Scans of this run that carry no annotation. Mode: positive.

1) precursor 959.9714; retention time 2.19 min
m/z:959.9724 relInt:1000
m/z:956.3611 relInt:202
m/z:926.6239 relInt:171
m/z:830.7411 relInt:178
m/z:828.8636 relInt:163
m/z:802.7435 relInt:219
m/z:734.7832 relInt:300
m/z:599.3713 relInt:263
m/z:448.0078 relInt:173
m/z:272.1527 relInt:190

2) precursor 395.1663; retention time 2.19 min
m/z:393.1902 relInt:503
m/z:356.8888 relInt:472
m/z:351.1392 relInt:1000
m/z:351.0967 relInt:441
m/z:346.8783 relInt:528
m/z:346.8195 relInt:888
m/z:300.0555 relInt:491
m/z:263.0807 relInt:702
m/z:256.0910 relInt:503
m/z:222.0671 relInt:472

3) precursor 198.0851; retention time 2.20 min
m/z:198.0846 relInt:1000
m/z:189.0445 relInt:21
m/z:188.9765 relInt:18
m/z:177.0704 relInt:61
m/z:176.0689 relInt:227
m/z:167.0617 relInt:7
m/z:157.9820 relInt:20
m/z:155.0632 relInt:31
m/z:154.0583 relInt:30
m/z:152.0588 relInt:35

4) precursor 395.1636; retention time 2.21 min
m/z:395.1624 relInt:1000
m/z:354.1488 relInt:108
m/z:351.1278 relInt:210
m/z:350.9355 relInt:138
m/z:339.9782 relInt:100
m/z:338.9005 relInt:157
m/z:331.1379 relInt:147
m/z:309.9608 relInt:111
m/z:306.0712 relInt:113
m/z:251.0786 relInt:95

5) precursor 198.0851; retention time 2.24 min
m/z:198.0837 relInt:1000
m/z:178.9738 relInt:88
m/z:176.0687 relInt:76
m/z:175.9032 relInt:39
m/z:169.0017 relInt:36
m/z:161.0135 relInt:75
m/z:155.1671 relInt:33
m/z:154.1197 relInt:50
m/z:145.0162 relInt:72
m/z:100.9912 relInt:80

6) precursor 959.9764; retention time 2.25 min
m/z:959.9637 relInt:1000
m/z:890.2256 relInt:193
m/z:771.8127 relInt:245
m/z:672.0314 relInt:216
m/z:658.9378 relInt:304
m/z:590.1822 relInt:366
m/z:498.6649 relInt:252
m/z:459.1517 relInt:229
m/z:323.0607 relInt:229
m/z:315.0925 relInt:418

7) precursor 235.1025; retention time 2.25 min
m/z:235.1050 relInt:1000
m/z:225.0651 relInt:368
m/z:213.0819 relInt:468
m/z:182.9372 relInt:166
m/z:176.0702 relInt:222
m/z:167.0650 relInt:222
m/z:158.0114 relInt:214
m/z:139.0482 relInt:234
m/z:138.0428 relInt:175
m/z:133.0197 relInt:160

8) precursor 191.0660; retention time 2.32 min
m/z:191.0678 relInt:1000
m/z:187.0556 relInt:128
m/z:176.9918 relInt:179
m/z:172.9578 relInt:225
m/z:169.0565 relInt:221
m/z:153.1319 relInt:145
m/z:147.0459 relInt:196
m/z:139.0300 relInt:132
m/z:138.0417 relInt:165
m/z:132.9848 relInt:140

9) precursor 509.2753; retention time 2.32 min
m/z:501.5457 relInt:333
m/z:498.4864 relInt:670
m/z:454.4981 relInt:513
m/z:453.2411 relInt:353
m/z:431.8864 relInt:372
m/z:347.1430 relInt:387
m/z:346.1843 relInt:479
m/z:341.0587 relInt:337
m/z:242.9656 relInt:560
m/z:183.0795 relInt:1000

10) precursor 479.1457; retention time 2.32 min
m/z:451.6728 relInt:344
m/z:445.8805 relInt:423
m/z:441.1891 relInt:371
m/z:365.2351 relInt:382
m/z:365.1467 relInt:1000
m/z:343.1068 relInt:363
m/z:321.1161 relInt:449
m/z:306.1367 relInt:352
m/z:296.8282 relInt:363
m/z:233.0139 relInt:356

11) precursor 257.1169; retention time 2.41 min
m/z:257.1158 relInt:1000
m/z:240.0225 relInt:58
m/z:239.1548 relInt:89
m/z:212.0923 relInt:58
m/z:204.0876 relInt:92
m/z:182.0670 relInt:249
m/z:169.0213 relInt:118
m/z:167.0647 relInt:234
m/z:160.0604 relInt:112
m/z:154.0575 relInt:121

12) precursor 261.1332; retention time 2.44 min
m/z:245.2029 relInt:109
m/z:243.0699 relInt:730
m/z:241.2070 relInt:255
m/z:237.0657 relInt:452
m/z:215.0995 relInt:1000
m/z:191.0717 relInt:577
m/z:178.9312 relInt:730

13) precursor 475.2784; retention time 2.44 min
m/z:475.2757 relInt:1000
m/z:411.8273 relInt:190
m/z:410.8301 relInt:184
m/z:377.8637 relInt:190
m/z:371.2212 relInt:198
m/z:287.9894 relInt:271
m/z:251.0930 relInt:196
m/z:215.1470 relInt:285
m/z:145.0855 relInt:327
m/z:133.0917 relInt:204

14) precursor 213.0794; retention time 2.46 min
m/z:213.0780 relInt:1000
m/z:205.0192 relInt:612
m/z:191.0605 relInt:249
m/z:167.0139 relInt:249
m/z:160.0467 relInt:295
m/z:158.9901 relInt:338
m/z:138.0340 relInt:563
m/z:133.9840 relInt:382
m/z:131.0047 relInt:277
m/z:116.9661 relInt:255

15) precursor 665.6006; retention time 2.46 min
m/z:636.0082 relInt:40
m/z:495.1437 relInt:30
m/z:489.1574 relInt:30
m/z:446.3073 relInt:33
m/z:409.1712 relInt:106
m/z:393.2070 relInt:38
m/z:296.1830 relInt:30
m/z:207.0846 relInt:32
m/z:206.1026 relInt:35
m/z:205.0921 relInt:1000

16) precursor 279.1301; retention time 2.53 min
m/z:279.1272 relInt:1000
m/z:263.0802 relInt:124
m/z:252.9136 relInt:114
m/z:251.0771 relInt:176
m/z:230.9271 relInt:107
m/z:226.1121 relInt:101
m/z:204.0799 relInt:388
m/z:182.0728 relInt:92
m/z:147.0453 relInt:122
m/z:86.0985 relInt:100

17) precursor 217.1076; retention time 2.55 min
m/z:217.1054 relInt:1000
m/z:209.0698 relInt:35
m/z:199.9978 relInt:120
m/z:198.1532 relInt:28
m/z:167.0167 relInt:28
m/z:137.0895 relInt:33

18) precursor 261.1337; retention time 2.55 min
m/z:261.1298 relInt:1000
m/z:259.1252 relInt:76
m/z:242.0827 relInt:101
m/z:237.0555 relInt:65
m/z:226.0757 relInt:62
m/z:203.1129 relInt:72
m/z:203.0713 relInt:74
m/z:189.0702 relInt:62
m/z:170.1122 relInt:66
m/z:107.0506 relInt:76

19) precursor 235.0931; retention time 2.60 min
m/z:219.0713 relInt:553
m/z:216.9450 relInt:660
m/z:215.9920 relInt:650
m/z:214.9262 relInt:757
m/z:208.9352 relInt:981
m/z:207.0506 relInt:641
m/z:205.0116 relInt:699
m/z:163.1482 relInt:1000
m/z:158.1172 relInt:728
m/z:138.0305 relInt:893

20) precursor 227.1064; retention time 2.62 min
m/z:227.1054 relInt:1000
m/z:205.0883 relInt:130
m/z:189.0444 relInt:163
m/z:183.0764 relInt:152
m/z:182.1165 relInt:135
m/z:171.0555 relInt:139
m/z:163.9033 relInt:112
m/z:160.9192 relInt:118
m/z:115.0044 relInt:99
m/z:95.0820 relInt:132

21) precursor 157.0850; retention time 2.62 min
m/z:157.0841 relInt:1000
m/z:157.0487 relInt:208

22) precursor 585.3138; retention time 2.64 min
m/z:585.3123 relInt:1000
m/z:583.3000 relInt:33
m/z:575.8160 relInt:39
m/z:524.2714 relInt:35
m/z:523.2726 relInt:119
m/z:441.1945 relInt:35
m/z:417.7511 relInt:43
m/z:344.1082 relInt:50
m/z:269.1203 relInt:39
m/z:189.0885 relInt:34

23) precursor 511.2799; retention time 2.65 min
m/z:511.2760 relInt:1000
m/z:507.5055 relInt:624
m/z:498.4893 relInt:209
m/z:485.6868 relInt:284
m/z:434.9255 relInt:211
m/z:394.9084 relInt:223
m/z:376.8257 relInt:248
m/z:313.0879 relInt:209
m/z:231.0502 relInt:478
m/z:181.0476 relInt:396

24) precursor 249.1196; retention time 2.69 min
m/z:249.1179 relInt:1000
m/z:233.0717 relInt:33
m/z:228.1046 relInt:16
m/z:227.1039 relInt:179
m/z:207.0542 relInt:23
m/z:205.0905 relInt:74
m/z:196.0872 relInt:15
m/z:189.0422 relInt:30
m/z:183.0786 relInt:52
m/z:161.0675 relInt:37

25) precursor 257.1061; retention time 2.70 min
m/z:257.1034 relInt:273
m/z:249.0428 relInt:206
m/z:241.1527 relInt:133
m/z:239.1512 relInt:1000
m/z:238.1629 relInt:136
m/z:235.0519 relInt:89
m/z:182.0414 relInt:179
m/z:177.1085 relInt:144
m/z:147.0386 relInt:339
m/z:133.0838 relInt:254

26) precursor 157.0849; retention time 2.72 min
m/z:157.0825 relInt:1000
m/z:141.0911 relInt:71
m/z:138.9921 relInt:106
m/z:138.9778 relInt:67
m/z:129.9826 relInt:82
m/z:112.0193 relInt:123
m/z:95.0856 relInt:305
m/z:84.0901 relInt:75

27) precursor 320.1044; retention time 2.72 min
m/z:320.1010 relInt:1000
m/z:269.0192 relInt:178
m/z:249.1139 relInt:302
m/z:220.1114 relInt:236
m/z:219.1032 relInt:219
m/z:187.0758 relInt:218
m/z:177.0069 relInt:177
m/z:167.0706 relInt:216
m/z:163.0822 relInt:147
m/z:98.9749 relInt:148

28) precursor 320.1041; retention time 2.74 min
m/z:320.1021 relInt:1000
m/z:313.1147 relInt:191
m/z:311.0966 relInt:277
m/z:261.0304 relInt:323
m/z:249.1107 relInt:327
m/z:232.9372 relInt:223
m/z:214.0673 relInt:193
m/z:181.0540 relInt:284
m/z:167.0686 relInt:245
m/z:159.0028 relInt:366

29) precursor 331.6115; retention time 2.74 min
m/z:329.1099 relInt:626
m/z:320.2182 relInt:442
m/z:308.0666 relInt:377
m/z:304.9110 relInt:293
m/z:299.0587 relInt:574
m/z:296.9120 relInt:385
m/z:233.0846 relInt:304
m/z:181.0528 relInt:1000
m/z:153.0074 relInt:506
m/z:98.9746 relInt:478

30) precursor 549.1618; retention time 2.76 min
m/z:549.1581 relInt:1000
m/z:547.5300 relInt:187
m/z:539.5027 relInt:102
m/z:519.5044 relInt:100
m/z:470.9172 relInt:110
m/z:365.0890 relInt:124
m/z:257.9477 relInt:92
m/z:254.8572 relInt:85
m/z:245.8677 relInt:104
m/z:133.0927 relInt:93

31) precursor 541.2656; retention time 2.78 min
m/z:541.2627 relInt:1000
m/z:539.2720 relInt:20
m/z:526.3013 relInt:11
m/z:521.1891 relInt:10
m/z:509.9990 relInt:12
m/z:508.0120 relInt:11
m/z:507.4997 relInt:43
m/z:482.0935 relInt:10
m/z:321.9200 relInt:10
m/z:290.1759 relInt:11

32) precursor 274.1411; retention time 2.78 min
m/z:274.1382 relInt:1000
m/z:272.1261 relInt:105
m/z:263.1448 relInt:90
m/z:263.1070 relInt:117
m/z:255.9610 relInt:91
m/z:228.1075 relInt:112
m/z:220.0947 relInt:95
m/z:193.0651 relInt:162
m/z:176.0837 relInt:108
m/z:111.0410 relInt:100

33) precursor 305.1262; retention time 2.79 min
m/z:285.1457 relInt:234
m/z:283.1281 relInt:147
m/z:282.1234 relInt:623
m/z:277.0945 relInt:1000
m/z:258.0729 relInt:195
m/z:256.0871 relInt:159
m/z:225.0599 relInt:125
m/z:189.0430 relInt:362
m/z:183.0349 relInt:169
m/z:137.0961 relInt:147

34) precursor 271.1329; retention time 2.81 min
m/z:271.1312 relInt:1000
m/z:253.0027 relInt:21
m/z:251.0858 relInt:64
m/z:249.1196 relInt:163
m/z:240.1184 relInt:20
m/z:205.1012 relInt:31
m/z:183.0780 relInt:21
m/z:174.0688 relInt:38
m/z:161.0633 relInt:32
m/z:123.0827 relInt:24

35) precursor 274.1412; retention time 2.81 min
m/z:274.1378 relInt:1000
m/z:266.0816 relInt:450
m/z:263.1058 relInt:457
m/z:257.1420 relInt:268
m/z:255.0540 relInt:342
m/z:245.9103 relInt:383
m/z:237.0221 relInt:374
m/z:234.9427 relInt:243
m/z:133.0850 relInt:342
m/z:111.0466 relInt:259

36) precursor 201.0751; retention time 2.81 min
m/z:201.0745 relInt:1000
m/z:194.9917 relInt:30
m/z:183.2325 relInt:28
m/z:182.9873 relInt:62
m/z:180.0907 relInt:97
m/z:178.9763 relInt:63
m/z:174.0461 relInt:19
m/z:165.0080 relInt:65

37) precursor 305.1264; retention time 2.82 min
m/z:283.1193 relInt:391
m/z:282.1221 relInt:1000
m/z:267.1360 relInt:336
m/z:263.0573 relInt:384
m/z:257.8901 relInt:295
m/z:246.8802 relInt:417
m/z:233.0614 relInt:299
m/z:211.0659 relInt:310
m/z:190.1163 relInt:288
m/z:155.1073 relInt:339

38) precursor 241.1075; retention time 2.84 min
m/z:241.1053 relInt:1000
m/z:229.0036 relInt:72
m/z:223.1562 relInt:96
m/z:222.0631 relInt:97
m/z:195.0268 relInt:144
m/z:185.0804 relInt:86
m/z:183.0139 relInt:117
m/z:175.1087 relInt:97
m/z:158.1134 relInt:72
m/z:143.1118 relInt:91

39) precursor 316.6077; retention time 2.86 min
m/z:314.1044 relInt:216
m/z:305.0961 relInt:1000
m/z:296.9210 relInt:197
m/z:296.0549 relInt:197
m/z:269.1344 relInt:265
m/z:249.1168 relInt:373
m/z:239.0775 relInt:163
m/z:233.0753 relInt:196
m/z:224.0845 relInt:175
m/z:116.9837 relInt:175

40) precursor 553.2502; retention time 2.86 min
m/z:553.2509 relInt:525
m/z:550.3353 relInt:195
m/z:497.0717 relInt:148
m/z:495.2331 relInt:187
m/z:401.1563 relInt:172
m/z:399.1327 relInt:164
m/z:385.1498 relInt:151
m/z:293.1472 relInt:195
m/z:250.1137 relInt:224
m/z:249.1106 relInt:1000

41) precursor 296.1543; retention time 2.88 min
m/z:296.1523 relInt:1000
m/z:294.2538 relInt:58
m/z:294.1620 relInt:47
m/z:294.1405 relInt:65
m/z:286.1459 relInt:38
m/z:198.0642 relInt:42
m/z:196.0863 relInt:37
m/z:187.0446 relInt:40
m/z:181.0483 relInt:58
m/z:168.0334 relInt:60

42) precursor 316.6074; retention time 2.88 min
m/z:315.0816 relInt:500
m/z:314.1026 relInt:560
m/z:305.0968 relInt:1000
m/z:299.2603 relInt:393
m/z:299.1137 relInt:377
m/z:250.1113 relInt:520
m/z:232.0303 relInt:360
m/z:207.0164 relInt:387
m/z:167.0698 relInt:843
m/z:150.0595 relInt:563

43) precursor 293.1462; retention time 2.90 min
m/z:293.1444 relInt:1000
m/z:264.9128 relInt:150
m/z:249.1187 relInt:193
m/z:211.0475 relInt:153
m/z:200.0431 relInt:223
m/z:184.1354 relInt:331
m/z:159.0771 relInt:180
m/z:158.0857 relInt:266
m/z:157.0843 relInt:206
m/z:124.9849 relInt:266

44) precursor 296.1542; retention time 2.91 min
m/z:287.0703 relInt:986
m/z:241.1482 relInt:602
m/z:237.1176 relInt:703
m/z:235.0541 relInt:1000
m/z:215.0433 relInt:750
m/z:189.0874 relInt:729
m/z:173.1400 relInt:615
m/z:148.0898 relInt:622
m/z:145.0191 relInt:824
m/z:124.1211 relInt:919

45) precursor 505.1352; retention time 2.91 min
m/z:503.2537 relInt:327
m/z:498.4951 relInt:362
m/z:461.1841 relInt:320
m/z:445.8333 relInt:314
m/z:444.1770 relInt:466
m/z:443.1688 relInt:1000
m/z:412.0923 relInt:311
m/z:396.4001 relInt:388
m/z:367.2130 relInt:320
m/z:159.0838 relInt:401

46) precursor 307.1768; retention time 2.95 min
m/z:283.1734 relInt:397
m/z:239.1494 relInt:253
m/z:221.1384 relInt:274
m/z:188.1012 relInt:286
m/z:181.0515 relInt:234
m/z:177.1133 relInt:552
m/z:166.0936 relInt:751
m/z:133.0876 relInt:364
m/z:107.0698 relInt:254
m/z:89.0622 relInt:1000

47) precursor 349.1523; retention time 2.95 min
m/z:327.1608 relInt:124
m/z:326.6536 relInt:348
m/z:326.1502 relInt:1000
m/z:321.1272 relInt:131
m/z:317.0980 relInt:124
m/z:277.0997 relInt:111
m/z:267.9221 relInt:92
m/z:251.0823 relInt:140
m/z:233.0775 relInt:152
m/z:189.0440 relInt:95

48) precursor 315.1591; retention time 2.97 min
m/z:315.1582 relInt:1000
m/z:296.9013 relInt:82
m/z:293.1470 relInt:332
m/z:253.0683 relInt:103
m/z:249.1431 relInt:80
m/z:187.0554 relInt:85
m/z:181.0488 relInt:81
m/z:151.0423 relInt:89
m/z:133.0862 relInt:77
m/z:89.0596 relInt:79

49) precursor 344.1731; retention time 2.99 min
m/z:344.1694 relInt:295
m/z:326.1651 relInt:99
m/z:255.1418 relInt:190
m/z:254.1397 relInt:1000
m/z:181.0508 relInt:34
m/z:163.0746 relInt:41
m/z:137.0597 relInt:70
m/z:133.0643 relInt:42
m/z:114.0558 relInt:34
m/z:95.0861 relInt:44

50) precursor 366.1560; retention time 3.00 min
m/z:366.1507 relInt:1000
m/z:347.1519 relInt:193
m/z:334.1395 relInt:201
m/z:329.2549 relInt:201
m/z:321.1243 relInt:174
m/z:280.0923 relInt:149
m/z:234.0361 relInt:228
m/z:224.0932 relInt:197
m/z:213.8827 relInt:201
m/z:181.0452 relInt:151

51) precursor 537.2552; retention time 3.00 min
m/z:537.2533 relInt:1000
m/z:535.2819 relInt:79
m/z:498.8193 relInt:85
m/z:480.2497 relInt:93
m/z:479.2439 relInt:199
m/z:472.4845 relInt:87
m/z:333.0910 relInt:101
m/z:327.1482 relInt:80
m/z:327.0678 relInt:88
m/z:181.0527 relInt:108

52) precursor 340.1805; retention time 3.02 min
m/z:340.1785 relInt:1000
m/z:338.1737 relInt:53
m/z:337.6821 relInt:36
m/z:263.1061 relInt:14
m/z:234.0753 relInt:12
m/z:230.1035 relInt:14
m/z:210.1120 relInt:13
m/z:177.1135 relInt:12
m/z:175.0878 relInt:11
m/z:133.0897 relInt:28

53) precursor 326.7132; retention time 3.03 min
m/z:297.1039 relInt:245
m/z:283.1797 relInt:234
m/z:221.1375 relInt:363
m/z:177.1366 relInt:212
m/z:177.1128 relInt:450
m/z:133.0871 relInt:1000
m/z:107.0687 relInt:328
m/z:102.0658 relInt:222
m/z:90.0631 relInt:227
m/z:89.0620 relInt:493

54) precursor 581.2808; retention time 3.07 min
m/z:581.2783 relInt:1000
m/z:523.2740 relInt:153
m/z:454.0689 relInt:44
m/z:419.1783 relInt:43
m/z:403.1743 relInt:62
m/z:401.1540 relInt:132
m/z:387.3855 relInt:54
m/z:344.8207 relInt:57
m/z:217.0826 relInt:82
m/z:183.0672 relInt:63

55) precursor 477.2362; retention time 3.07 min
m/z:474.1573 relInt:772
m/z:439.2453 relInt:728
m/z:422.0262 relInt:1000
m/z:409.2025 relInt:1000
m/z:367.0667 relInt:807
m/z:334.1872 relInt:736
m/z:329.2016 relInt:710
m/z:253.0572 relInt:736
m/z:232.1141 relInt:947
m/z:127.1113 relInt:701

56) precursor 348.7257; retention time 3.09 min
m/z:340.7119 relInt:143
m/z:340.2042 relInt:281
m/z:221.1427 relInt:118
m/z:210.1166 relInt:152
m/z:195.1227 relInt:123
m/z:188.1005 relInt:151
m/z:177.1109 relInt:627
m/z:133.0844 relInt:1000
m/z:102.0742 relInt:135
m/z:89.0595 relInt:320

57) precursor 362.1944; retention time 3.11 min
m/z:362.1916 relInt:1000
m/z:359.6826 relInt:77
m/z:347.1833 relInt:52
m/z:335.8795 relInt:71
m/z:308.1374 relInt:56
m/z:291.0725 relInt:50
m/z:263.0763 relInt:88
m/z:249.1299 relInt:57
m/z:245.0725 relInt:72
m/z:228.1512 relInt:51

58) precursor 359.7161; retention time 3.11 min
m/z:351.1978 relInt:809
m/z:343.1429 relInt:822
m/z:335.9411 relInt:677
m/z:263.0773 relInt:1000
m/z:183.0756 relInt:684
m/z:181.0518 relInt:835
m/z:177.1138 relInt:803
m/z:173.0469 relInt:658
m/z:157.0868 relInt:711
m/z:89.0566 relInt:882

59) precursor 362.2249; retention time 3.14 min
m/z:283.1733 relInt:102
m/z:221.1423 relInt:123
m/z:199.1228 relInt:88
m/z:195.1227 relInt:66
m/z:177.1134 relInt:651
m/z:155.1005 relInt:101
m/z:134.0882 relInt:67
m/z:133.0865 relInt:1000
m/z:107.0723 relInt:73
m/z:89.0604 relInt:693

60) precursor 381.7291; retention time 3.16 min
m/z:373.2176 relInt:755
m/z:254.1415 relInt:279
m/z:233.0700 relInt:544
m/z:210.1172 relInt:275
m/z:189.0433 relInt:333
m/z:188.1036 relInt:299
m/z:177.1106 relInt:568
m/z:144.0760 relInt:286
m/z:133.0858 relInt:1000
m/z:89.0605 relInt:805

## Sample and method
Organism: Homo sapiens
MS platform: maXis
Clinical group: healthy
Method: C18 reverse phase, ESI positive, maXis
Material: facial skin swab
Extract: ethanol-water 1:1
Data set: Shiseido skin samples
Tags: skin, beauty products
Accession: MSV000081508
